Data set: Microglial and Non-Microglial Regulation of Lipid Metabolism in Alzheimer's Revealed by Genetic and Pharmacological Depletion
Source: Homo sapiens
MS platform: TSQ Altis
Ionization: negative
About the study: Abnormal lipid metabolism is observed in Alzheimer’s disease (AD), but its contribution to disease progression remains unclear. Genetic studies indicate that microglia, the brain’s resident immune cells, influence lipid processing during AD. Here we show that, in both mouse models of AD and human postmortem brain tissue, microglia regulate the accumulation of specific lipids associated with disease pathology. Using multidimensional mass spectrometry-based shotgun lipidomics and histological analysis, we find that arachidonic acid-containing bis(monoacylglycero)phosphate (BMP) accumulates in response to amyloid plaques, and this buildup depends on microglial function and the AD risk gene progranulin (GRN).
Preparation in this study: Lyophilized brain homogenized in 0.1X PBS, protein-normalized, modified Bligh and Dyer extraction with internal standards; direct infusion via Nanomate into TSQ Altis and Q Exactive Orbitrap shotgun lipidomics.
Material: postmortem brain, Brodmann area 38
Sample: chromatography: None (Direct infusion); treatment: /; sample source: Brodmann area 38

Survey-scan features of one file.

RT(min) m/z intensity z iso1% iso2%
0.28 667.1 7.8e4 - - -
0.28 692.4 7.7e4 - - -
0.28 618.7 7.6e4 - - -
0.28 860.2 7.1e4 - - -
0.28 981.5 7.1e4 1 77 -
0.28 944.9 6.9e4 1 96 -
0.28 927.3 6.7e4 - - -
0.28 936.4 6.5e4 1 71 -
0.28 898.8 6.3e4 - - -
0.28 950.0 6.1e4 - - -
0.28 894.2 5.9e4 - - -
0.28 954.4 5.8e4 - - -
0.28 630.7 5.5e4 - - -
0.28 961.4 5.5e4 - - -
0.28 966.3 5.3e4 - - -
0.28 963.1 5.2e4 - - -
0.28 964.5 5.0e4 - - -
0.28 942.8 5.0e4 - - -
0.28 939.4 5.0e4 1 73 -
0.28 637.9 4.7e4 - - -
0.28 960.8 4.5e4 1 94 -
0.28 897.1 4.5e4 - - -
0.28 959.0 3.1e4 - - -
0.29 666.6 1.1e5 1 64 -
0.29 733.6 9.2e4 - - -
0.29 616.6 9.1e4 - - -
0.29 870.6 9.0e4 - - -
0.29 871.6 8.5e4 - - -
0.29 661.0 8.1e4 - - -
0.29 668.5 7.8e4 - - -
0.29 645.6 7.3e4 - - -
0.29 622.8 6.8e4 - - -
0.29 967.5 6.6e4 - - -
0.29 987.3 6.4e4 1 70 -
0.29 895.4 6.2e4 - - -
0.29 898.0 5.7e4 - - -
0.29 952.2 5.5e4 - - -
0.29 954.8 5.1e4 - - -
0.29 996.8 4.4e4 - - -
0.31 725.9 1.8e5 - - -
0.31 756.5 1.7e5 - - -
0.31 788.0 1.5e5 - - -
0.31 786.9 1.3e5 - - -
0.31 713.0 1.3e5 - - -
0.31 908.9 1.2e5 - - -
0.31 676.0 1.0e5 - - -
0.31 651.3 9.1e4 - - -
0.31 681.3 9.0e4 - - -
0.31 614.0 8.9e4 - - -
0.31 720.9 8.6e4 - - -
0.31 733.1 7.8e4 - - -
0.31 654.9 7.3e4 - - -
0.31 638.8 7.0e4 - - -
0.31 901.6 6.8e4 - - -
0.31 956.6 5.9e4 1 79 -
0.31 975.6 4.9e4 - - -
0.31 943.5 4.9e4 1 92 -
0.31 903.1 4.5e4 - - -
0.31 980.0 4.5e4 - - -
0.31 960.2 4.0e4 - - -
0.32 617.8 1.2e5 - - -
0.32 736.1 1.0e5 - - -
0.32 652.1 8.9e4 - - -
0.32 664.2 8.7e4 - - -
0.32 704.6 8.0e4 - - -
0.32 631.2 8.0e4 - - -
0.32 615.6 7.8e4 - - -
0.32 648.3 6.7e4 - - -
0.32 924.6 6.4e4 - - -
0.32 928.8 6.1e4 1 67 -
0.32 869.3 6.1e4 - - -
0.32 691.0 5.7e4 - - -
0.32 977.5 5.6e4 - - -
0.32 972.6 5.1e4 - - -
0.32 914.3 4.4e4 - - -
0.32 965.3 4.2e4 - - -
0.33 712.5 1.2e5 - - -
0.33 675.3 1.1e5 - - -
0.33 867.0 9.3e4 - - -
0.33 626.2 8.5e4 - - -
0.33 608.5 8.5e4 - - -
0.33 995.5 6.8e4 - - -
0.33 938.8 6.5e4 - - -
0.33 642.3 6.2e4 - - -
0.33 936.8 5.9e4 - - -
0.33 933.3 5.7e4 - - -
0.33 881.0 5.6e4 - - -
0.33 989.3 4.7e4 - - -
0.35 783.8 1.6e5 - - -
0.35 731.7 1.1e5 - - -
0.35 735.3 1.0e5 - - -
0.35 654.2 9.8e4 - - -
0.35 608.9 9.5e4 - - -
0.35 696.2 9.2e4 - - -
0.35 647.5 7.3e4 - - -
0.35 623.8 6.1e4 - - -
0.35 901.0 6.0e4 - - -
0.35 607.3 5.7e4 - - -
0.35 636.4 5.6e4 - - -
0.35 971.6 4.6e4 - - -
0.36 786.5 1.7e5 - - -
0.36 603.4 9.9e4 - - -
0.36 719.1 9.9e4 - - -
0.36 676.4 9.8e4 - - -
0.36 707.0 8.1e4 - - -
0.36 625.1 7.7e4 - - -
0.36 877.2 7.0e4 - - -
0.36 959.4 6.1e4 - - -
0.36 955.6 5.1e4 - - -
0.36 989.9 4.5e4 - - -
0.36 999.4 4.3e4 - - -
0.36 983.0 4.0e4 - - -
0.37 713.3 1.1e5 - - -
0.37 628.0 9.7e4 - - -
0.37 674.4 8.4e4 - - -
0.37 864.2 7.9e4 - - -
0.37 632.5 7.1e4 - - -
0.37 984.8 6.1e4 - - -
0.37 663.0 6.0e4 - - -
0.37 898.3 5.9e4 - - -
0.37 692.0 5.6e4 - - -
0.37 926.5 5.6e4 - - -
0.37 948.2 4.0e4 - - -
0.37 954.1 3.5e4 - - -
0.39 732.5 1.1e5 - - -
0.39 691.3 9.5e4 - - -
0.39 623.1 8.7e4 - - -
0.39 605.7 8.2e4 - - -
0.39 932.6 7.8e4 - - -
0.39 896.5 5.1e4 - - -
0.39 993.6 4.5e4 - - -
0.39 856.1 4.5e4 - - -
0.40 760.5 2.2e5 - - -
0.40 613.1 1.0e5 - - -
0.40 622.1 8.9e4 - - -
0.40 641.2 7.6e4 - - -
0.40 656.5 7.5e4 - - -
0.40 633.9 6.1e4 - - -
0.40 986.6 5.9e4 - - -
0.40 922.1 5.2e4 - - -
0.40 991.5 4.8e4 - - -
0.40 995.8 3.3e4 - - -
0.40 969.8 2.6e4 - - -
0.41 800.5 1.4e5 - - -
0.41 830.5 1.0e5 1 65 -
0.41 609.3 1.0e5 - - -
0.41 660.4 8.4e4 - - -
0.41 946.5 5.3e4 - - -
0.41 643.7 5.0e4 - - -
0.41 985.6 3.4e4 - - -
0.43 638.3 7.7e4 - - -
0.43 606.5 7.2e4 - - -
0.43 879.9 5.4e4 - - -
0.43 900.2 5.3e4 - - -
0.44 606.1 9.5e4 - - -
0.44 650.9 8.1e4 - - -
0.44 663.7 7.1e4 - - -
0.44 653.6 6.9e4 - - -
0.44 627.5 6.9e4 - - -
0.44 690.8 6.6e4 - - -
0.44 930.6 6.0e4 1 93 -
0.44 832.0 5.9e4 - - -
0.44 934.5 5.9e4 - - -
0.44 978.7 5.5e4 - - -
0.44 983.4 4.6e4 1 95 -
0.45 659.3 9.5e4 - - -
0.45 677.4 7.2e4 - - -
0.45 872.0 5.9e4 - - -
0.45 953.7 4.6e4 - - -
0.45 938.0 4.0e4 - - -
0.47 672.2 9.8e4 - - -
0.47 914.7 7.9e4 - - -
0.47 627.2 7.8e4 - - -
0.47 682.1 7.5e4 - - -
0.47 669.3 6.7e4 - - -
0.47 706.6 6.2e4 - - -
0.47 899.3 5.4e4 - - -
0.47 816.0 5.2e4 - - -
0.48 874.6 9.0e4 - - -
0.48 992.6 7.7e4 - - -
0.48 933.8 5.8e4 - - -
0.48 691.7 5.8e4 - - -
0.49 604.2 8.3e4 - - -
0.49 614.8 7.7e4 - - -
0.49 931.7 7.2e4 - - -
0.49 897.5 7.1e4 - - -
0.49 637.1 6.9e4 - - -
0.49 968.7 5.3e4 - - -
0.49 967.4 4.9e4 - - -
0.51 783.5 1.5e5 - - -
0.51 785.6 1.3e5 - - -
0.51 638.5 7.1e4 - - -
0.51 616.1 6.5e4 - - -
0.51 975.7 6.1e4 - - -
0.51 951.6 5.2e4 - - -
0.51 970.7 3.9e4 - - -
0.51 964.9 3.3e4 - - -
0.52 620.5 9.0e4 - - -
0.52 972.5 4.9e4 - - -
0.52 955.3 4.8e4 - - -
0.52 977.9 4.6e4 - - -
0.52 925.7 4.6e4 - - -
0.52 982.9 4.5e4 - - -
0.52 997.6 4.1e4 - - -
0.52 895.8 3.7e4 - - -
0.52 990.2 3.5e4 - - -
0.53 633.3 1.1e5 - - -
0.53 646.2 8.1e4 - - -
0.53 671.5 8.1e4 - - -
0.53 608.2 5.8e4 - - -
0.53 941.4 5.8e4 - - -
0.53 985.3 5.0e4 - - -
0.55 832.8 1.6e5 - - -
0.55 719.3 9.6e4 - - -
0.55 612.0 8.0e4 - - -
0.55 614.4 7.6e4 - - -
0.55 979.3 5.3e4 - - -
0.55 911.0 4.9e4 - - -
0.55 944.4 4.9e4 - - -
0.55 937.7 4.5e4 - - -
0.55 986.9 4.5e4 - - -
0.55 999.5 4.0e4 - - -
0.55 996.2 3.2e4 - - -
0.56 785.1 1.5e5 - - -
0.56 630.0 8.1e4 - - -
0.56 961.1 4.3e4 - - -
0.57 801.3 9.2e4 - - -
0.57 627.6 7.1e4 - - -
0.59 613.6 8.1e4 - - -
0.59 625.8 5.7e4 - - -
0.60 630.4 7.6e4 - - -
0.60 657.8 6.8e4 - - -
0.60 958.0 5.7e4 - - -
0.60 987.6 5.5e4 - - -
0.60 946.0 3.0e4 - - -
0.61 673.4 1.0e5 - - -
0.61 644.1 7.9e4 - - -
0.61 610.7 7.4e4 - - -
0.61 654.3 7.1e4 - - -
0.61 606.6 6.9e4 - - -
0.61 896.3 6.3e4 - - -
0.63 655.4 1.0e5 - - -
0.63 638.9 8.5e4 - - -
0.63 680.7 8.2e4 - - -
0.63 648.3 7.1e4 - - -
0.63 922.2 6.9e4 - - -
0.63 623.6 6.8e4 - - -
0.63 981.9 5.0e4 - - -
0.63 897.8 3.8e4 - - -
0.64 628.6 1.1e5 - - -
0.64 921.1 5.2e4 - - -
0.64 642.5 5.2e4 - - -
0.64 898.4 5.1e4 - - -
0.64 973.0 5.0e4 - - -
0.64 926.2 4.3e4 - - -
0.64 993.1 3.3e4 - - -
0.65 866.7 2.1e5 - - -
0.65 800.6 1.3e5 - - -
0.65 871.4 1.0e5 - - -
0.65 677.9 8.8e4 - - -
0.65 878.3 8.0e4 - - -
0.65 928.7 7.8e4 - - -
0.65 924.3 7.1e4 - - -
0.65 953.2 7.0e4 - - -
0.65 960.8 6.9e4 - - -
0.65 942.7 6.7e4 - - -
0.65 977.2 6.1e4 1 73 -
0.65 974.0 5.7e4 - - -
0.65 991.4 5.5e4 - - -
0.65 968.0 5.3e4 - - -
0.65 952.2 4.9e4 - - -
0.65 937.7 4.6e4 - - -
0.65 989.1 4.5e4 - - -
0.65 957.0 4.5e4 - - -
0.65 998.8 4.3e4 - - -
0.65 994.1 3.8e4 - - -
0.67 807.6 2.2e5 - - -
0.67 655.1 8.6e4 - - -
0.67 894.4 7.7e4 - - -
0.67 647.3 7.6e4 - - -
0.67 659.1 7.6e4 - - -
0.67 697.3 7.2e4 - - -
0.67 636.1 6.5e4 - - -
0.67 951.2 4.9e4 - - -
0.67 970.3 4.5e4 1 83 -
0.67 923.6 4.4e4 - - -
0.67 995.0 4.0e4 - - -
0.67 956.1 3.4e4 - - -
0.67 946.9 3.2e4 - - -
0.68 604.9 9.9e4 - - -
0.68 707.0 8.6e4 - - -
0.68 649.1 8.3e4 - - -
0.68 897.1 5.7e4 - - -
0.68 930.2 5.3e4 - - -
0.69 785.4 1.3e5 - - -
0.69 712.0 9.6e4 - - -
0.69 647.8 7.2e4 - - -
0.69 879.4 7.1e4 - - -
0.69 639.8 5.6e4 - - -
0.69 939.9 5.0e4 - - -
0.69 969.8 4.8e4 - - -
0.69 936.5 4.7e4 - - -
0.71 917.8 9.1e4 - - -
0.71 856.0 5.1e4 - - -
0.71 965.7 4.9e4 - - -
0.71 608.4 4.4e4 - - -
0.72 621.8 7.3e4 - - -
0.72 626.7 6.5e4 - - -
0.72 974.7 5.8e4 - - -
0.72 941.1 5.8e4 - - -
0.72 962.5 4.9e4 - - -
0.72 988.3 3.8e4 - - -
0.73 829.6 7.5e4 - - -
0.73 676.7 6.3e4 - - -
0.73 957.5 5.7e4 - - -
0.73 913.2 4.4e4 - - -
0.73 944.0 4.4e4 - - -
0.73 923.2 3.2e4 - - -
0.75 675.8 8.5e4 - - -
0.75 758.9 6.8e4 - - -
0.75 690.6 6.8e4 - - -
0.75 669.1 6.5e4 - - -
0.75 920.5 6.4e4 - - -
0.75 633.7 6.2e4 - - -
0.75 893.1 6.1e4 - - -
0.75 955.7 5.2e4 - - -
0.75 949.5 4.4e4 - - -
0.75 997.3 4.2e4 - - -
0.75 935.8 3.8e4 - - -
0.76 603.3 9.5e4 - - -
0.76 618.8 8.0e4 - - -
0.76 872.2 7.2e4 - - -
0.76 640.8 7.1e4 - - -
0.76 896.5 4.5e4 - - -
0.76 996.4 3.4e4 - - -
0.78 672.7 8.5e4 - - -
0.78 721.9 4.8e4 - - -
0.78 645.7 4.6e4 - - -
0.78 959.8 4.1e4 - - -
0.79 759.7 1.4e5 - - -
0.79 629.0 7.0e4 - - -
0.79 954.7 5.2e4 - - -
0.79 931.6 4.6e4 - - -
0.79 937.2 4.3e4 - - -
0.79 994.4 3.9e4 - - -
0.79 945.1 3.5e4 - - -
0.79 966.2 3.0e4 - - -
0.80 673.6 7.3e4 - - -
0.80 612.3 4.2e4 - - -
0.82 829.9 8.1e4 - - -
0.82 651.9 6.1e4 - - -
0.82 648.3 5.7e4 - - -
0.82 942.5 4.9e4 1 79 -
0.82 951.7 4.7e4 - - -
0.82 953.6 3.4e4 - - -
0.82 939.0 3.4e4 - - -
0.83 614.1 6.3e4 - - -
0.83 985.2 3.7e4 - - -
0.84 611.3 9.2e4 - - -
0.84 880.8 7.2e4 - - -
0.84 802.1 6.8e4 - - -
0.84 831.3 6.7e4 - - -
0.84 829.1 5.4e4 - - -
0.84 997.0 3.9e4 1 93 -
0.84 946.9 3.5e4 - - -
0.86 989.9 3.2e4 - - -
0.86 898.0 2.9e4 - - -
0.87 651.0 7.7e4 - - -
0.87 721.3 6.6e4 - - -
0.87 931.0 4.6e4 - - -
0.88 986.8 3.5e4 - - -
0.90 894.8 5.1e4 - - -
0.90 923.1 4.0e4 - - -
0.91 876.9 5.5e4 - - -
0.91 941.5 5.4e4 - - -
0.92 648.6 5.7e4 - - -
0.92 914.1 5.0e4 - - -
0.92 922.2 2.8e4 - - -
0.94 677.5 7.2e4 - - -
0.94 615.7 6.4e4 - - -
0.95 969.2 3.6e4 - - -
0.96 625.6 5.5e4 - - -
